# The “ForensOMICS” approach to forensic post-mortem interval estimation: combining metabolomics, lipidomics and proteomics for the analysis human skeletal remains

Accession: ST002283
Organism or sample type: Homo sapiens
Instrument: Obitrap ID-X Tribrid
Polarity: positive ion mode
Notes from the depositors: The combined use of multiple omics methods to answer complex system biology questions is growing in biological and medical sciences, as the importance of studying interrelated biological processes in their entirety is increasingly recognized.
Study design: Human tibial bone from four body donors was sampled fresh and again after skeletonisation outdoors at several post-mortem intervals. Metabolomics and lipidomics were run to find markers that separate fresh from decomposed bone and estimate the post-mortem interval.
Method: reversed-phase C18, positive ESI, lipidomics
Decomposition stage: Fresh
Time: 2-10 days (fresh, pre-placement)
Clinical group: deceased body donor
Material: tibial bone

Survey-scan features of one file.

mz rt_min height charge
894.8075 10.90 1.8e6 -
971.8467 10.90 1.7e6 -
947.7679 10.90 6.6e5 -
876.6631 10.90 5.5e5 -
931.8168 10.90 5.3e5 -
519.3784 10.90 3.9e5 -
774.7348 10.90 3.7e5 1
884.7799 10.93 8.7e5 -
948.7816 10.93 7.5e5 1
840.7089 10.93 7.1e5 1
925.7765 10.93 5.3e5 -
711.6491 10.93 4.9e5 -
568.4021 10.93 4.2e5 -
800.7505 10.96 4.9e5 1
636.6669 10.97 1.2e6 1
895.7790 10.98 4.6e5 -
900.8016 10.98 4.2e5 1
666.1330 10.98 3.0e5 -
972.8576 10.99 1.8e6 1
996.8596 10.99 1.5e6 1
896.7913 10.99 9.6e5 1
868.7601 10.99 7.9e5 1
743.6178 10.99 7.1e5 1
577.7458 10.99 7.0e5 -
922.8085 10.99 6.9e5 1
378.3594 10.99 6.0e5 -
592.7553 10.99 5.2e5 -
660.6672 10.99 4.5e5 1
662.6818 10.99 3.6e5 -
973.7841 10.99 3.4e5 1
700.6594 10.99 3.0e5 -
622.4415 11.00 3.1e5 -
769.6333 11.02 1.2e6 1
838.7505 11.02 1.1e6 1
855.7282 11.02 5.1e5 1
885.7826 11.02 4.2e5 -
597.7525 11.02 3.9e5 -
612.7628 11.02 3.2e5 -
1009.7457 11.02 3.0e5 -
869.7223 11.03 8.4e5 1
548.7292 11.03 5.8e5 -
778.6726 11.03 5.0e5 1
774.6624 11.03 3.5e5 1
921.6946 11.03 2.8e5 -
922.6690 11.03 2.7e5 -
750.6410 11.04 7.6e5 1
795.6489 11.05 1.2e6 1
826.6933 11.05 8.3e5 1
854.7245 11.05 7.6e5 -
832.7396 11.05 3.0e5 1
895.7378 11.06 1.6e6 1
874.7869 11.06 3.4e5 1
1068.3509 11.07 5.7e5 1
593.0898 11.07 2.9e5 -
1070.3504 11.08 6.8e5 1
549.0635 11.08 3.7e5 -
847.7509 11.08 3.3e5 -
911.7117 11.10 3.1e5 -
821.6644 11.12 1.2e6 1
848.6833 11.13 3.4e5 1
821.8087 11.13 2.8e5 1
840.7092 11.14 5.4e5 1
776.7509 11.14 4.7e5 1
952.8346 11.14 4.2e5 -
866.7246 11.16 4.9e5 1
847.6798 11.17 5.9e5 -
926.8173 11.19 8.4e5 1
367.3377 11.19 8.3e5 1
954.8496 11.19 7.2e5 1
964.8549 11.19 6.8e5 -
899.7773 11.19 4.9e5 -
892.7400 11.19 4.9e5 1
724.7198 11.19 4.1e5 1
902.8178 11.19 3.4e5 -
847.8241 11.20 4.2e5 1
752.6781 11.21 8.4e5 1
937.8272 11.21 6.8e5 -
802.7664 11.21 6.3e5 1
780.7073 11.22 6.9e5 1
965.8587 11.22 4.4e5 -
878.7823 11.25 4.7e5 -
907.8170 11.25 3.9e5 -
687.5704 11.26 3.0e5 1
778.6938 11.27 1.4e6 1
932.8285 11.27 6.7e5 1
682.6151 11.27 1.3e6 1
806.7235 11.27 1.2e6 1
906.8121 11.27 5.5e5 -
904.7978 11.27 5.3e5 -
369.3533 11.27 4.3e5 1
918.7568 11.27 3.7e5 -
879.7858 11.27 2.9e5 -
804.7093 11.30 1.8e6 1
832.7394 11.30 1.2e6 1
905.8006 11.30 3.7e5 -
945.7744 11.30 3.4e5 -
924.7873 11.31 1.5e6 1
466.4118 11.31 6.1e5 -
464.3750 11.31 4.2e5 -
946.7838 11.31 3.5e5 -
